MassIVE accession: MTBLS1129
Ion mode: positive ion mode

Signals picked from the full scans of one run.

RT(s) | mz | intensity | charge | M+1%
455 | 173.131 | 3.2e3 | - | -
455 | 400.169 | 3.0e3 | - | -
455 | 231.169 | 2.9e3 | - | -
455 | 712.452 | 2.8e3 | - | -
455 | 347.185 | 2.8e3 | - | -
455 | 143.084 | 2.7e3 | - | -
455 | 187.147 | 2.7e3 | - | -
455 | 756.548 | 1.5e4 | 1 | 33
455 | 850.553 | 1.0e4 | 1 | 42
455 | 203.180 | 8.1e3 | - | -
455 | 485.187 | 7.7e3 | 1 | 22
455 | 835.664 | 7.4e3 | - | -
455 | 834.598 | 6.0e3 | - | -
455 | 161.094 | 4.7e3 | - | -
455 | 147.116 | 4.6e3 | - | -
455 | 167.106 | 4.3e3 | - | -
455 | 137.131 | 3.8e3 | - | -
455 | 811.598 | 3.7e3 | - | -
455 | 263.198 | 2.8e3 | - | -
455 | 723.486 | 2.7e3 | - | -
456 | 766.567 | 6.2e3 | 1 | 43
456 | 788.622 | 4.6e3 | 1 | 28
456 | 876.570 | 4.0e3 | 1 | 55
456 | 443.119 | 3.4e3 | 1 | 33
456 | 685.393 | 3.2e3 | 1 | 48
456 | 418.197 | 3.1e3 | - | -
456 | 429.155 | 3.6e3 | - | -
456 | 867.534 | 2.7e3 | - | -
456 | 412.180 | 2.7e3 | - | -
456 | 715.393 | 1.2e4 | 1 | 45
456 | 577.519 | 4.6e3 | - | -
457 | 354.285 | 5.0e3 | - | -
457 | 471.331 | 4.0e3 | - | -
457 | 425.287 | 1.8e4 | 1 | 20
457 | 404.314 | 2.7e3 | - | -
458 | 163.098 | 3.5e3 | - | -
458 | 284.910 | 4.3e3 | - | -
458 | 788.609 | 4.0e3 | - | -
458 | 243.883 | 2.7e3 | - | -
458 | 149.082 | 5.6e3 | - | -
